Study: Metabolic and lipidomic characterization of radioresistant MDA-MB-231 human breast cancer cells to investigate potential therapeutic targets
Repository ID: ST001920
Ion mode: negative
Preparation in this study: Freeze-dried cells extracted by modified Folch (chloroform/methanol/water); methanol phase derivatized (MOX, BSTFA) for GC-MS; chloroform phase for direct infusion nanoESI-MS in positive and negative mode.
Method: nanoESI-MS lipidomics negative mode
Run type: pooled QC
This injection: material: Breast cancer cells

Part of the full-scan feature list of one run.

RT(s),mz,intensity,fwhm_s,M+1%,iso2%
24,523.0,1.7e3,5,-,-
24,771.6,1.6e3,8,-,-
24,808.3,3.9e3,1,-,-
24,551.3,2.7e3,3,-,-
24,766.5,2.7e3,6,-,-
24,507.1,2.2e3,7,-,-
24,775.8,2.2e3,2,-,-
24,1069.7,2.1e3,1,-,-
24,830.5,2.1e3,6,-,-
24,778.6,1.8e3,1,64,-
24,873.5,1.8e3,3,-,-
24,659.0,1.7e3,4,-,-
24,911.6,1.7e3,5,-,-
24,1011.8,1.6e3,1,-,-
24,594.9,4.7e3,5,-,-
24,608.3,4.6e3,1,-,-
24,580.9,3.4e3,4,-,-
24,633.2,3.0e3,2,-,-
24,721.6,2.8e3,6,-,-
24,642.3,2.1e3,4,-,-
24,1039.3,2.1e3,1,-,-
24,618.9,1.9e3,6,-,-
25,834.5,3.2e3,4,-,-
25,632.1,3.1e3,9,-,-
25,632.6,2.9e3,7,-,-
25,1088.7,2.5e3,3,54,-
25,512.1,2.4e3,5,-,-
25,623.4,2.3e3,4,-,-
25,643.0,2.3e3,4,-,-
25,838.4,2.1e3,2,-,-
25,831.0,1.8e3,2,-,-
25,866.3,1.7e3,2,-,-
25,644.2,1.7e3,3,-,-
25,861.7,3.8e3,5,-,-
25,805.4,3.6e3,5,-,-
25,634.9,2.5e3,5,-,-
25,628.1,2.0e3,13,-,-
25,1036.5,2.0e3,4,-,-
25,1011.4,1.7e3,3,-,-
25,817.4,1.7e3,1,-,-
25,621.4,1.7e3,5,-,-
25,581.1,3.3e3,5,-,-
25,1012.5,2.4e3,8,-,-
25,846.4,2.2e3,6,-,-
25,1037.4,2.1e3,13,-,-
25,858.6,1.8e3,8,-,-
25,534.1,3.5e3,4,-,-
25,596.7,3.1e3,3,-,-
25,509.7,2.8e3,6,-,-
25,865.6,2.3e3,2,-,-
25,716.6,2.1e3,2,-,-
25,641.3,2.0e3,6,-,-
25,1054.4,2.0e3,2,-,-
25,1115.4,1.7e3,2,-,-
25,758.0,4.3e3,8,-,-
25,510.6,3.3e3,6,-,-
25,549.0,2.8e3,9,-,-
25,597.7,2.7e3,2,-,-
25,591.4,2.5e3,3,-,-
25,783.2,2.1e3,4,-,-
25,782.4,2.0e3,2,-,-
25,748.6,4.2e3,4,49,-
25,759.3,4.1e3,1,-,-
25,612.6,4.0e3,1,-,-
25,812.5,2.2e3,5,-,-
25,1085.8,2.1e3,4,81,-
25,804.6,3.6e3,2,-,-
25,593.1,3.5e3,10,-,-
25,508.4,2.9e3,4,-,-
25,774.5,2.7e3,7,-,-
25,745.6,2.2e3,4,-,-
25,862.5,2.2e3,8,-,-
25,548.1,1.9e3,6,-,-
25,600.8,1.9e3,6,-,-
25,1035.6,1.7e3,3,-,-
25,835.8,4.2e3,3,-,-
25,1064.8,3.0e3,4,-,-
25,791.4,2.9e3,7,-,-
25,575.6,2.7e3,3,-,-
25,719.8,2.6e3,1,-,-
25,1012.8,2.2e3,4,-,-
25,1061.3,2.1e3,7,-,-
25,622.7,1.8e3,1,-,-
25,1054.3,1.8e3,1,-,-
25,857.6,1.8e3,4,-,-
25,765.4,1.8e3,2,-,-
25,1028.2,1.7e3,1,-,-
25,875.5,1.7e3,3,-,-
26,559.9,4.4e3,12,-,-
26,599.9,3.9e3,2,54,-
26,783.9,3.7e3,21,-,-
26,632.2,3.3e3,13,-,-
26,533.0,2.5e3,4,-,-
26,811.7,2.4e3,6,-,-
26,1041.7,2.4e3,2,-,-
26,844.4,2.4e3,5,-,-
26,812.8,2.1e3,2,-,-
26,655.2,2.0e3,1,-,-
26,986.5,2.0e3,4,-,-
26,604.0,1.9e3,1,-,-
26,1053.7,1.7e3,4,-,-
26,646.2,1.6e3,1,-,-
26,577.7,3.8e3,1,-,-
26,834.2,3.3e3,10,-,-
26,589.5,3.2e3,2,-,-
26,1063.0,2.4e3,4,-,-
26,1070.3,2.0e3,11,-,-
26,793.5,1.8e3,2,-,-
26,659.0,1.8e3,2,-,-
26,983.6,1.6e3,1,-,-
26,656.9,1.6e3,2,-,-
26,759.3,4.6e3,5,-,-
26,834.5,3.3e3,5,-,-
26,831.3,2.8e3,11,-,-
26,640.2,2.7e3,4,-,-
26,1089.3,2.6e3,3,-,-
26,889.6,2.4e3,8,-,-
26,620.0,2.4e3,8,-,-
26,722.4,2.3e3,4,-,-
26,1015.5,2.1e3,2,-,-
26,1088.5,2.0e3,10,-,-
26,1013.6,2.0e3,4,-,-
26,1033.8,1.9e3,2,-,-
26,781.9,1.7e3,6,-,-
26,1056.3,1.7e3,1,-,-
26,864.6,3.5e3,6,-,-
26,1088.4,2.3e3,8,-,-
26,625.1,1.7e3,5,-,-
26,570.1,1.7e3,3,-,-
26,647.1,1.7e3,2,-,-
26,580.3,3.6e3,5,-,-
26,1066.2,3.3e3,9,-,-
26,817.8,2.9e3,2,-,-
26,630.2,2.8e3,4,-,-
26,1070.4,2.3e3,2,-,-
26,1056.8,1.9e3,2,94,-
26,708.5,1.8e3,1,-,-
26,817.4,1.7e3,4,-,-
26,1113.8,1.7e3,1,-,-
26,861.7,3.3e3,1,-,-
26,873.4,2.3e3,1,-,-
26,1085.8,2.3e3,14,-,-
26,838.4,2.1e3,7,-,-
26,1088.9,2.0e3,3,-,-
26,644.0,1.7e3,2,-,-
26,590.2,4.1e3,6,-,-
26,613.8,3.2e3,4,-,-
26,617.3,3.2e3,4,-,-
26,773.6,2.7e3,5,-,-
26,776.7,2.6e3,5,-,-
26,845.2,2.1e3,1,-,-
26,404.2,2.0e3,4,-,-
26,1030.6,1.9e3,3,-,-
26,1013.0,1.7e3,1,-,-
26,576.1,4.4e3,9,-,-
26,508.7,3.9e3,3,-,-
26,581.8,3.4e3,3,-,-
26,567.5,2.9e3,1,-,-
26,836.8,2.6e3,2,-,-
26,641.9,2.5e3,5,-,-
26,1086.4,2.5e3,8,-,-
26,602.0,2.2e3,4,-,-
26,622.6,2.1e3,2,-,-
26,524.1,1.8e3,3,-,-
26,744.6,1.8e3,5,-,-
26,802.6,1.8e3,2,-,-
26,813.6,1.7e3,1,-,-
26,774.0,1.7e3,1,-,-
27,819.5,4.2e3,6,-,-
27,835.3,3.3e3,2,-,-
27,626.3,2.8e3,7,-,-
27,635.5,1.9e3,2,-,-
27,575.4,1.9e3,1,-,-
27,745.5,2.4e3,4,-,-
27,749.5,2.4e3,1,-,-
27,865.6,2.3e3,5,-,-
27,639.6,2.2e3,3,-,-
27,634.4,2.0e3,2,-,-
27,511.9,2.0e3,3,-,-
27,656.3,1.7e3,5,-,-
27,590.0,3.9e3,5,-,-
27,1065.5,2.9e3,3,-,-
27,577.6,2.7e3,2,-,-
27,721.5,2.0e3,6,-,-
27,1030.2,2.0e3,2,-,-
27,655.1,1.9e3,1,-,-
27,1035.9,1.8e3,1,95,-
27,890.5,1.8e3,2,-,-
27,1084.8,1.7e3,2,-,-
27,484.5,1.7e3,2,-,-
27,1013.0,1.7e3,4,-,-
27,757.7,3.7e3,6,-,-
27,818.6,3.5e3,1,-,-
27,883.6,3.3e3,6,49,-
27,1041.4,2.8e3,6,-,-
27,577.3,2.7e3,7,-,-
27,1063.5,2.5e3,13,-,-
27,597.8,2.3e3,3,-,-
27,913.5,1.8e3,1,-,-
27,1091.3,1.8e3,2,-,-
27,871.5,1.7e3,3,-,-
27,666.3,1.6e3,1,-,-
27,718.6,4.8e3,7,63,-
27,1067.1,3.1e3,3,-,-
27,599.9,3.0e3,4,-,-
27,1060.7,2.4e3,8,-,-
27,643.3,2.2e3,6,-,-
27,648.4,2.0e3,1,-,-
27,600.5,1.9e3,1,-,-
27,1059.9,1.7e3,5,-,-
27,859.6,1.7e3,3,-,-
27,809.5,4.1e3,10,-,-
27,888.5,3.6e3,4,-,-
27,868.5,2.1e3,3,-,-
27,1086.2,1.8e3,5,-,-
27,791.7,1.8e3,2,-,-
27,539.4,4.2e3,1,-,-
27,775.6,3.3e3,4,-,-
27,776.5,2.8e3,4,-,-
27,745.5,2.3e3,6,-,-
27,765.3,2.1e3,1,-,-
27,778.4,1.9e3,4,-,-
27,1034.5,1.7e3,4,-,-
27,1029.4,1.7e3,2,-,-
27,666.1,1.7e3,8,-,-
27,1036.2,1.6e3,2,-,-
27,552.1,3.4e3,7,-,-
27,593.4,3.2e3,6,-,-
27,746.5,2.9e3,6,-,-
27,813.3,2.0e3,6,-,-
27,857.5,1.9e3,3,-,-
27,626.7,1.7e3,1,-,-
28,836.5,3.6e3,6,-,-
28,591.3,3.2e3,4,-,-
28,746.7,2.5e3,2,-,-
28,1038.0,2.5e3,4,89,-
28,639.2,2.3e3,9,-,-
28,883.3,2.1e3,4,-,-
28,773.7,2.0e3,1,-,-
28,790.9,1.9e3,1,-,-
28,623.5,1.8e3,4,-,-
28,778.6,1.8e3,5,-,-
28,506.1,1.7e3,1,-,-
28,654.8,1.6e3,1,-,-
28,790.4,4.3e3,5,54,-
28,558.3,3.8e3,8,-,-
28,559.9,3.6e3,7,-,-
28,591.2,3.6e3,11,-,-
28,626.2,2.9e3,3,-,-
28,1065.7,2.8e3,9,-,-
28,1060.2,2.7e3,7,-,-
28,619.1,2.5e3,2,-,-
28,804.6,2.3e3,3,-,-
28,645.0,2.3e3,3,-,-
28,693.7,1.8e3,4,-,-
28,620.2,1.7e3,1,-,-
28,784.9,4.7e3,6,-,-
28,806.4,3.3e3,3,-,-
28,639.9,2.7e3,4,-,-
28,599.3,2.5e3,11,-,-
28,862.6,2.5e3,8,-,-
28,588.6,2.5e3,2,-,-
28,629.1,2.3e3,2,-,-
28,553.2,1.9e3,3,-,-
28,1030.3,1.9e3,2,-,-
28,555.3,1.9e3,4,-,-
28,625.1,1.9e3,6,-,-
28,625.2,1.7e3,1,-,-
28,766.7,1.6e3,2,-,-
28,1062.6,2.9e3,2,-,-
28,569.2,2.8e3,11,-,-
28,764.5,2.8e3,6,-,-
28,776.7,2.8e3,1,-,-
28,634.0,2.4e3,15,-,-
28,820.6,2.4e3,1,-,-
28,1088.1,2.2e3,5,-,-
28,1056.3,2.0e3,1,-,-
28,803.5,1.7e3,4,-,-
28,776.1,1.7e3,2,-,-
28,508.7,4.1e3,4,-,-
28,577.6,3.9e3,2,-,-
28,589.2,3.5e3,12,-,-
28,831.4,2.9e3,3,-,-
28,634.2,2.2e3,10,-,-
28,1013.4,2.1e3,1,-,-
28,644.0,1.7e3,3,-,-
28,620.9,1.7e3,3,-,-
28,783.8,4.4e3,7,-,-
28,612.9,4.2e3,4,-,-
28,632.3,3.9e3,18,-,-
28,816.4,2.2e3,5,-,-
28,1058.5,1.8e3,6,-,-
28,667.2,1.7e3,2,-,-
28,872.6,1.6e3,3,-,-
28,567.2,4.3e3,4,-,-
28,774.5,3.3e3,6,-,-
28,722.6,3.2e3,6,-,-
28,605.9,2.9e3,4,-,-
28,510.4,2.6e3,1,-,-
28,605.2,2.4e3,7,-,-
28,819.8,2.2e3,2,-,-
28,751.5,1.9e3,7,-,-
28,547.9,1.9e3,3,-,-
28,1043.7,1.7e3,3,-,-
29,718.6,4.5e3,4,-,-
29,844.4,2.6e3,7,62,-
29,749.6,2.5e3,4,-,-
29,716.5,2.4e3,4,-,-
29,484.1,2.2e3,8,-,-
29,636.9,1.9e3,11,-,-
29,627.1,1.9e3,2,-,-
29,575.0,1.8e3,2,-,-
29,811.4,1.7e3,3,-,-
29,1034.9,1.6e3,1,-,-
29,885.1,3.6e3,1,-,-
29,599.9,3.1e3,15,-,-
29,766.5,2.9e3,10,-,-
29,832.6,2.8e3,10,-,-
29,554.9,2.6e3,1,-,-
29,844.6,2.6e3,1,61,-
29,634.8,2.4e3,4,-,-
29,837.2,2.3e3,3,-,-
29,757.3,2.1e3,4,-,-
29,1061.5,1.9e3,4,-,-
29,1114.5,1.7e3,3,-,-
29,1072.8,1.7e3,2,-,-
29,793.4,1.7e3,3,-,-
29,557.2,4.0e3,2,-,-
29,1041.1,2.5e3,3,82,-
29,846.5,2.4e3,4,-,-
29,830.6,2.4e3,6,-,-
29,523.1,1.7e3,5,-,-
29,841.4,1.7e3,1,-,-
29,1070.1,1.7e3,2,-,-
29,807.2,4.8e3,4,-,-
29,589.9,4.3e3,3,-,-
29,759.0,3.2e3,2,-,-
29,597.1,3.1e3,14,-,-
29,510.1,3.1e3,8,-,-
29,639.8,3.1e3,7,-,-
29,624.2,2.4e3,6,-,-
29,551.4,2.3e3,2,-,-
29,720.5,2.3e3,13,-,-
29,1014.4,2.3e3,11,-,-
29,812.3,2.1e3,2,-,-
29,1059.0,2.0e3,1,-,-
29,821.5,1.9e3,8,-,-
29,744.5,1.9e3,2,-,-
29,656.0,1.9e3,6,-,-
29,648.6,1.8e3,2,-,-
29,1036.8,1.8e3,1,-,-
29,657.8,1.7e3,1,-,-
29,1054.4,1.6e3,2,82,-
29,861.5,3.4e3,2,-,-
29,834.5,3.1e3,4,-,-
29,750.6,3.1e3,7,-,-
29,598.1,3.1e3,18,-,-
29,792.4,3.0e3,7,-,-
29,721.6,2.7e3,5,-,-
29,792.6,2.4e3,1,-,-
29,811.0,2.1e3,3,81,-
29,816.5,2.1e3,1,-,-
29,605.2,2.0e3,3,-,-
29,1059.5,2.0e3,1,-,-
29,845.4,1.9e3,7,-,-
29,986.5,1.8e3,2,-,-
29,601.1,1.8e3,6,-,-
29,592.4,4.6e3,2,-,-
29,886.7,4.5e3,2,-,-
29,835.7,3.6e3,1,-,-
29,540.1,3.3e3,9,-,-
29,617.1,3.3e3,6,-,-
29,512.0,3.2e3,4,-,-
29,631.1,3.1e3,6,-,-
29,597.5,2.8e3,3,-,-
29,837.5,2.7e3,12,74,-
29,622.2,2.3e3,7,-,-
29,554.4,2.1e3,2,-,-
29,732.4,2.0e3,6,-,-
29,637.9,1.7e3,6,-,-
29,1031.4,1.6e3,4,80,-
29,859.6,1.6e3,3,-,-
29,618.1,3.4e3,15,55,-
29,614.1,3.3e3,7,-,-
29,570.1,2.0e3,4,-,-
29,837.7,1.9e3,2,-,-
29,659.0,1.9e3,2,-,-
29,784.6,3.3e3,3,-,-
29,580.5,3.1e3,2,-,-
29,1067.5,3.0e3,18,-,-
29,790.0,2.8e3,1,-,-
29,642.2,2.6e3,4,57,-
29,873.5,2.4e3,5,-,-
29,1012.4,2.2e3,10,-,-
29,1015.3,1.9e3,1,-,-
29,1043.3,1.8e3,2,-,-
29,655.2,1.8e3,2,-,-
29,774.7,1.7e3,1,-,-
29,865.4,1.7e3,1,82,-
30,606.6,4.2e3,7,-,-
